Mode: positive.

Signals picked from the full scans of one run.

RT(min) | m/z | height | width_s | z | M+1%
13.29 | 448.271 | 3.6e1 | 5 | - | -
13.29 | 143.963 | 3.3e1 | 4 | - | -
13.29 | 113.971 | 2.1e1 | 10 | - | -
13.30 | 540.196 | 3.5e1 | 4 | - | -
13.31 | 541.208 | 4.4e1 | 4 | - | -
13.31 | 153.964 | 1.1e1 | 4 | - | -
13.33 | 578.208 | 3.4e1 | 8 | - | -
13.33 | 966.557 | 2.5e1 | 4 | - | -
13.33 | 531.401 | 1.9e1 | 11 | - | -
13.33 | 113.968 | 1.7e1 | 4 | - | -
13.33 | 156.991 | 1.2e1 | 7 | - | -
13.34 | 184.994 | 4.6e1 | 12 | - | -
13.34 | 186.982 | 2.7e1 | 4 | - | -
13.34 | 506.264 | 2.2e1 | 8 | - | -
13.34 | 256.925 | 1.1e1 | 3 | - | -
13.34 | 491.283 | 2.4e1 | 3 | - | -
13.35 | 487.358 | 2.8e1 | 4 | - | -
13.35 | 291.132 | 1.3e1 | 5 | - | -
13.35 | 269.105 | 9.1e0 | 5 | - | -
13.36 | 965.554 | 4.4e1 | 20 | - | -
13.36 | 291.617 | 2.1e1 | 8 | - | -
13.37 | 466.274 | 4.9e1 | 10 | 1 | 25
13.37 | 512.230 | 9.1e0 | 6 | - | -
13.38 | 271.607 | 1.1e1 | 4 | - | -
13.39 | 540.207 | 3.1e1 | 8 | - | -
13.39 | 536.201 | 2.4e1 | 14 | - | -
13.39 | 313.912 | 1.1e1 | 7 | - | -
13.39 | 302.987 | 4.7e1 | 9 | - | -
13.40 | 526.450 | 2.5e1 | 4 | - | -
13.40 | 487.370 | 2.2e1 | 7 | - | -
13.40 | 570.465 | 1.3e1 | 7 | - | -
13.40 | 101.015 | 1.1e1 | 5 | - | -
13.40 | 102.097 | 9.1e0 | 3 | - | -
13.41 | 466.279 | 5.7e1 | 6 | - | -
13.41 | 484.284 | 2.2e1 | 3 | - | -
13.41 | 142.998 | 1.9e1 | 9 | - | -
13.41 | 313.286 | 1.7e1 | 5 | - | -
13.42 | 966.541 | 1.9e1 | 7 | - | -
13.42 | 102.129 | 8.1e0 | 6 | - | -
13.43 | 448.267 | 3.8e1 | 5 | - | -
13.43 | 186.992 | 2.7e1 | 4 | - | -
13.43 | 114.021 | 1.2e1 | 4 | - | -
13.43 | 156.999 | 1.0e1 | 5 | - | -
13.44 | 537.205 | 3.6e1 | 13 | - | -
13.44 | 639.130 | 1.7e1 | 2 | - | -
13.44 | 245.883 | 1.2e1 | 5 | - | -
13.45 | 110.021 | 2.1e1 | 14 | - | -
13.45 | 100.016 | 1.9e1 | 14 | - | -
13.45 | 291.125 | 1.2e1 | 5 | - | -
13.46 | 918.531 | 9.1e0 | 4 | - | -
13.47 | 270.107 | 5.0e1 | 9 | - | -
13.47 | 115.969 | 2.8e1 | 25 | - | -
13.47 | 284.916 | 1.2e1 | 4 | - | -
13.48 | 680.149 | 8.1e0 | 3 | - | -
13.49 | 302.991 | 4.4e1 | 3 | - | -
13.49 | 182.968 | 3.4e1 | 4 | - | -
13.50 | 578.204 | 2.5e1 | 7 | - | -
13.50 | 484.283 | 2.2e1 | 4 | - | -
13.50 | 117.969 | 1.2e1 | 9 | - | -
13.50 | 1023.449 | 9.1e0 | 5 | - | -
13.50 | 141.961 | 2.8e1 | 9 | - | -
13.50 | 145.965 | 2.6e1 | 9 | - | -
13.51 | 141.000 | 3.4e1 | 13 | - | -
13.51 | 243.899 | 2.8e1 | 5 | - | -
13.51 | 443.343 | 2.2e1 | 5 | - | -
13.51 | 128.959 | 1.1e1 | 4 | - | -
13.51 | 509.276 | 9.9e0 | 6 | - | -
13.52 | 302.987 | 4.9e1 | 12 | - | -
13.52 | 540.217 | 3.0e1 | 6 | - | -
13.52 | 101.078 | 1.8e1 | 5 | - | -
13.52 | 641.135 | 1.4e1 | 5 | - | -
13.53 | 443.351 | 2.2e1 | 15 | - | -
13.54 | 491.292 | 1.7e1 | 5 | - | -
13.54 | 137.975 | 1.3e1 | 5 | - | -
13.55 | 182.975 | 3.6e1 | 4 | - | -
13.55 | 141.988 | 3.4e1 | 9 | - | -
13.55 | 543.201 | 1.1e1 | 3 | - | -
13.55 | 143.966 | 4.9e1 | 24 | - | -
13.55 | 113.021 | 3.2e1 | 15 | - | -
13.55 | 304.983 | 1.9e1 | 5 | - | -
13.56 | 338.285 | 1.4e1 | 6 | - | -
13.56 | 300.984 | 1.3e1 | 3 | - | -
13.56 | 144.988 | 1.1e1 | 5 | - | -
13.57 | 417.259 | 3.5e1 | 9 | - | -
13.58 | 290.620 | 3.8e1 | 5 | - | -
13.59 | 466.274 | 5.3e1 | 10 | - | -
13.59 | 186.993 | 2.3e1 | 5 | - | -
13.59 | 113.971 | 1.7e1 | 6 | - | -
13.61 | 101.013 | 1.1e1 | 9 | - | -
13.61 | 138.978 | 1.1e1 | 5 | - | -
13.62 | 540.206 | 3.2e1 | 6 | - | -
13.62 | 101.078 | 1.7e1 | 9 | - | -
13.63 | 290.626 | 3.6e1 | 5 | - | -
13.63 | 1022.472 | 8.1e0 | 5 | - | -
13.64 | 186.989 | 2.6e1 | 4 | - | -
13.66 | 578.212 | 1.6e1 | 7 | - | -
13.66 | 101.512 | 1.2e1 | 7 | - | -
13.66 | 579.207 | 9.5e0 | 6 | - | -
13.66 | 270.103 | 4.9e1 | 7 | - | -
13.67 | 290.621 | 3.6e1 | 4 | - | -
13.67 | 142.995 | 1.2e1 | 3 | - | -
13.68 | 182.977 | 3.1e1 | 3 | - | -
13.69 | 113.967 | 1.5e1 | 13 | - | -
13.70 | 685.156 | 9.1e0 | 3 | - | -
13.71 | 336.341 | 2.3e1 | 7 | - | -
13.71 | 584.474 | 1.1e1 | 4 | - | -
13.72 | 113.021 | 3.0e1 | 17 | - | -
13.72 | 102.136 | 1.1e1 | 5 | - | -
13.73 | 505.270 | 3.5e1 | 4 | - | -
13.74 | 224.001 | 2.2e1 | 12 | - | -
13.76 | 142.996 | 2.1e1 | 4 | - | -
13.77 | 702.526 | 8.1e0 | 4 | - | -
13.77 | 137.978 | 1.3e1 | 3 | - | -
13.77 | 125.974 | 1.3e1 | 4 | - | -
13.78 | 182.969 | 3.7e1 | 6 | - | -
13.79 | 141.002 | 4.3e1 | 41 | - | -
13.79 | 145.964 | 1.7e1 | 6 | - | -
13.80 | 243.892 | 3.8e1 | 7 | - | -
13.80 | 702.551 | 1.3e1 | 3 | - | -
13.80 | 473.354 | 1.3e1 | 7 | - | -
13.81 | 570.463 | 9.1e0 | 3 | - | -
13.82 | 141.987 | 3.9e1 | 7 | - | -
13.82 | 408.374 | 1.2e1 | 3 | - | -
13.82 | 149.033 | 9.1e0 | 3 | - | -
13.83 | 417.248 | 1.8e1 | 8 | - | -
13.83 | 286.925 | 1.5e1 | 7 | - | -
13.83 | 145.960 | 2.8e1 | 5 | - | -
13.84 | 141.963 | 3.8e1 | 7 | - | -
13.84 | 115.972 | 2.5e1 | 7 | - | -
13.84 | 223.994 | 2.3e1 | 4 | - | -
13.84 | 312.263 | 1.1e1 | 3 | - | -
13.85 | 117.963 | 1.4e1 | 5 | - | -
13.86 | 143.967 | 5.7e1 | 12 | - | -
13.86 | 746.575 | 1.5e1 | 5 | - | -
13.86 | 125.980 | 9.0e0 | 6 | - | -
13.87 | 110.023 | 2.1e1 | 18 | - | -
13.88 | 182.970 | 3.2e1 | 5 | - | -
13.88 | 114.020 | 1.2e1 | 3 | - | -
13.89 | 117.969 | 1.2e1 | 4 | - | -
13.89 | 101.514 | 1.0e1 | 4 | - | -
13.91 | 113.021 | 3.0e1 | 17 | - | -
13.91 | 154.976 | 1.6e1 | 4 | - | -
13.92 | 111.525 | 5.6e1 | 66 | - | -
13.92 | 186.989 | 4.1e1 | 11 | - | -
13.92 | 112.521 | 3.2e1 | 40 | - | -
13.94 | 101.010 | 1.0e1 | 6 | - | -
13.95 | 241.895 | 2.2e1 | 7 | - | -
13.95 | 114.019 | 9.7e0 | 5 | - | -
13.95 | 102.132 | 8.4e0 | 7 | - | -
13.96 | 138.977 | 1.1e1 | 8 | - | -
13.97 | 113.020 | 3.7e1 | 9 | - | -
13.97 | 115.967 | 2.1e1 | 5 | - | -
13.97 | 100.016 | 1.8e1 | 13 | - | -
13.97 | 540.445 | 1.0e1 | 6 | - | -
13.98 | 182.968 | 3.6e1 | 5 | - | -
13.98 | 223.997 | 3.1e1 | 4 | - | -
13.98 | 100.962 | 9.1e0 | 5 | - | -
13.99 | 182.973 | 3.7e1 | 14 | - | -
13.99 | 145.964 | 2.7e1 | 5 | - | -
13.99 | 161.976 | 8.1e0 | 6 | - | -
13.99 | 110.021 | 1.8e1 | 7 | - | -
13.99 | 144.988 | 1.7e1 | 9 | - | -
13.99 | 658.524 | 1.2e1 | 12 | - | -
13.99 | 101.511 | 1.1e1 | 11 | - | -
14.01 | 113.969 | 1.5e1 | 5 | - | -
14.01 | 117.967 | 1.0e1 | 9 | - | -
14.01 | 639.149 | 9.1e0 | 3 | - | -
14.02 | 186.986 | 3.9e1 | 5 | - | -
14.03 | 526.433 | 1.4e1 | 7 | - | -
14.04 | 102.130 | 9.8e0 | 8 | - | -
14.05 | 244.886 | 1.0e1 | 4 | - | -
14.05 | 137.969 | 9.1e0 | 4 | - | -
14.05 | 111.523 | 5.6e1 | 7 | - | -
14.07 | 100.015 | 2.0e1 | 10 | - | -
14.07 | 313.911 | 1.3e1 | 8 | - | -
14.08 | 271.105 | 2.9e1 | 4 | - | -
14.10 | 110.023 | 1.8e1 | 18 | - | -
14.10 | 138.985 | 1.0e1 | 4 | - | -
14.10 | 751.526 | 8.2e0 | 6 | - | -
14.10 | 663.466 | 8.1e0 | 7 | - | -
14.11 | 101.076 | 2.3e1 | 17 | - | -
14.12 | 537.207 | 2.3e1 | 4 | - | -
14.12 | 269.103 | 2.0e1 | 3 | - | -
14.12 | 145.963 | 1.9e1 | 5 | - | -
14.13 | 540.207 | 2.6e1 | 5 | - | -
14.13 | 245.892 | 2.2e1 | 7 | - | -
14.13 | 452.405 | 1.6e1 | 3 | - | -
14.13 | 114.019 | 1.0e1 | 8 | - | -
14.14 | 483.291 | 4.7e1 | 5 | - | -
14.14 | 335.160 | 3.8e1 | 7 | - | -
14.14 | 270.606 | 2.3e1 | 6 | - | -
14.14 | 256.923 | 9.1e0 | 4 | - | -
14.14 | 443.351 | 9.1e0 | 6 | - | -
14.15 | 639.135 | 2.0e1 | 6 | - | -
14.15 | 531.395 | 1.5e1 | 4 | - | -
14.15 | 101.513 | 9.1e0 | 6 | - | -
14.16 | 138.983 | 1.5e1 | 6 | - | -
14.17 | 512.245 | 1.1e1 | 5 | - | -
14.18 | 113.018 | 3.2e1 | 17 | - | -
14.18 | 113.969 | 2.0e1 | 4 | - | -
